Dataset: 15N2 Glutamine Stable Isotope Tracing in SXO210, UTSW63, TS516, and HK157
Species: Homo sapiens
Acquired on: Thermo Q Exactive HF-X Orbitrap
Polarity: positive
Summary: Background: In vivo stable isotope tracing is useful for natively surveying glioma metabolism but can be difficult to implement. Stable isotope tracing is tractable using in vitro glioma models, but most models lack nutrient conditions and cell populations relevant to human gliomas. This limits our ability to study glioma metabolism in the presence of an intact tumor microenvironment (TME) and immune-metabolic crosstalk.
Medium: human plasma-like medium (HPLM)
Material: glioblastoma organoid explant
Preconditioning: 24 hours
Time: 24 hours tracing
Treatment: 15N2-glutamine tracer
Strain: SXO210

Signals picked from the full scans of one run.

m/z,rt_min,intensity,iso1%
372.102,11.20,7.6e4,-
210.133,11.20,7.0e4,-
212.100,11.22,9.3e4,-
118.089,11.22,5.9e4,-
74.096,11.24,1.3e6,-
104.070,11.24,1.1e6,-
115.086,11.24,1.8e5,-
170.128,11.24,6.9e4,-
70.065,11.28,1.2e5,-
116.070,11.29,1.4e6,3
100.075,11.29,8.2e4,-
144.982,11.31,1.3e6,-
212.153,11.31,4.7e4,-
122.057,11.33,5.5e4,-
195.122,11.35,4.3e4,-
424.100,11.39,7.0e4,-
102.034,11.39,3.9e4,-
212.099,11.41,1.5e5,-
144.982,11.43,1.1e6,-
452.320,11.43,4.3e4,-
104.107,11.55,2.2e5,-
225.243,11.55,1.0e5,-
126.055,11.55,7.8e4,-
375.936,11.55,6.6e4,-
266.172,11.55,4.5e4,-
118.065,11.55,4.4e4,-
155.154,11.55,4.2e4,-
168.068,11.55,4.0e4,-
351.936,11.55,3.8e4,-
104.070,11.57,1.4e6,-
106.086,11.57,1.2e6,-
132.076,11.57,9.4e5,-
98.071,11.57,6.8e4,-
212.087,11.57,6.1e4,-
74.061,11.57,6.1e4,-
220.925,11.57,3.8e4,-
149.023,11.61,6.0e5,-
212.100,11.61,1.2e5,-
383.216,11.61,6.7e4,-
72.081,11.61,4.4e4,-
165.113,11.61,4.3e4,-
212.101,11.68,8.1e4,-
104.070,11.74,9.7e5,-
76.076,11.74,5.4e4,-
118.122,11.80,1.0e6,-
104.070,11.80,1.0e6,-
171.112,11.80,7.6e5,-
124.087,11.82,3.0e5,-
144.101,11.84,6.7e4,-
150.115,11.86,4.5e4,-
74.096,11.88,1.5e6,-
161.128,11.88,2.1e5,-
225.240,11.90,4.3e4,-
124.087,11.98,2.8e5,-
212.099,11.98,1.4e5,-
126.022,12.02,6.4e4,-
430.089,12.04,6.0e4,-
74.096,12.08,1.4e6,-
212.088,12.08,4.8e4,-
83.060,12.10,1.3e6,-
122.071,12.12,4.1e4,-
225.241,12.16,1.5e5,-
137.045,12.16,1.4e5,-
204.122,12.17,5.6e5,-
126.022,12.17,4.1e5,-
148.060,12.17,2.4e5,-
132.080,12.17,1.6e5,-
149.070,12.17,1.6e5,-
162.075,12.17,1.0e5,-
130.050,12.17,1.0e5,-
131.047,12.17,8.7e4,-
80.948,12.17,8.4e4,-
349.016,12.17,6.4e4,-
118.090,12.17,3.7e4,-
84.081,12.19,6.3e5,-
213.122,12.19,4.0e4,-
121.065,12.19,3.9e4,-
114.066,12.21,9.3e5,-
162.112,12.21,9.0e5,-
104.107,12.21,4.7e5,-
90.055,12.21,4.1e5,-
125.071,12.21,2.9e5,-
89.071,12.21,1.3e5,-
118.089,12.21,9.9e4,-
184.072,12.21,9.4e4,-
328.159,12.21,9.1e4,-
212.088,12.21,8.9e4,-
311.133,12.21,7.9e4,-
147.076,12.21,7.0e4,-
122.077,12.21,6.7e4,-
122.087,12.21,5.7e4,-
118.065,12.21,5.3e4,-
247.183,12.21,5.1e4,-
400.242,12.21,5.0e4,-
252.143,12.21,4.6e4,-
241.154,12.21,4.4e4,-
251.053,12.21,4.3e4,-
420.317,12.21,4.3e4,-
76.039,12.23,2.2e5,-
79.990,12.23,1.9e5,-
171.112,12.25,1.3e6,-
84.081,12.25,1.1e6,-
186.034,12.25,6.3e5,-
129.102,12.25,7.9e4,-
90.091,12.27,1.0e6,-
246.180,12.27,7.3e5,-
210.133,12.27,8.5e4,-
431.083,12.27,7.6e4,-
81.070,12.27,6.6e4,-
212.036,12.27,6.6e4,-
150.115,12.27,5.7e4,-
590.423,12.27,5.5e4,-
98.071,12.27,5.1e4,-
465.141,12.27,5.1e4,-
100.039,12.27,5.0e4,-
142.086,12.27,4.9e4,-
330.071,12.27,4.9e4,-
182.031,12.27,4.3e4,-
180.086,12.27,4.2e4,-
338.883,12.27,4.1e4,-
346.008,12.27,3.9e4,-
199.038,12.29,5.7e4,-
224.062,12.31,6.2e4,-
250.037,12.31,3.8e4,-
106.086,12.33,1.4e6,-
212.099,12.33,4.4e5,-
126.102,12.33,3.9e5,-
122.083,12.33,2.5e5,-
122.107,12.33,1.2e5,-
170.128,12.33,1.1e5,-
212.039,12.33,1.1e5,-
212.153,12.33,1.1e5,-
333.167,12.33,8.6e4,-
214.098,12.33,8.0e4,-
250.177,12.33,7.5e4,-
200.058,12.33,6.5e4,-
131.089,12.33,6.5e4,-
297.158,12.33,5.9e4,-
193.133,12.33,5.5e4,-
207.123,12.33,5.4e4,-
118.065,12.33,5.0e4,-
191.076,12.33,5.0e4,-
165.113,12.33,4.9e4,-
141.066,12.33,4.6e4,-
85.084,12.33,4.4e4,-
142.097,12.33,4.3e4,-
198.184,12.33,4.1e4,-
194.997,12.33,3.9e4,-
118.090,12.33,3.7e4,-
74.096,12.45,1.5e6,-
430.090,12.45,7.6e4,-
212.105,12.45,5.9e4,-
264.010,12.45,5.8e4,-
155.081,12.45,5.6e4,-
142.086,12.45,5.4e4,-
300.468,12.45,3.9e4,-
212.082,12.45,3.8e4,-
81.045,12.47,1.1e5,-
87.055,12.47,8.9e4,-
213.093,12.47,5.0e4,-
212.106,12.47,4.5e4,-
357.007,12.47,3.8e4,-
91.094,12.49,3.9e4,-
122.078,12.50,1.8e5,-
212.088,12.50,9.6e4,-
102.034,12.50,4.5e4,-
180.903,12.50,4.4e4,-
122.071,12.50,4.1e4,-
159.076,12.50,4.0e4,-
186.034,12.52,6.7e5,-
76.039,12.52,2.0e5,-
204.044,12.52,1.9e5,-
136.021,12.52,1.1e5,-
350.014,12.52,9.3e4,-
465.142,12.52,8.7e4,-
404.175,12.52,6.7e4,-
299.060,12.52,5.9e4,-
372.102,12.52,5.0e4,-
101.060,12.52,4.5e4,-
188.128,12.52,4.3e4,-
171.149,12.54,1.2e6,-
70.065,12.54,9.5e4,-
87.044,12.54,8.5e4,-
195.122,12.54,6.2e4,-
420.317,12.54,4.0e4,-
122.091,12.54,3.9e4,-
212.153,12.56,9.6e4,-
122.083,12.64,1.6e5,-
229.198,12.64,5.6e4,-
225.242,12.66,1.4e5,-
370.294,12.66,9.1e4,-
151.096,12.66,6.3e4,-
634.451,12.66,5.9e4,-
158.922,12.66,5.2e4,-
370.121,12.66,4.7e4,-
144.927,12.68,2.9e5,-
225.243,12.68,9.6e4,-
197.100,12.68,9.0e4,-
386.205,12.68,7.4e4,-
372.070,12.68,6.8e4,-
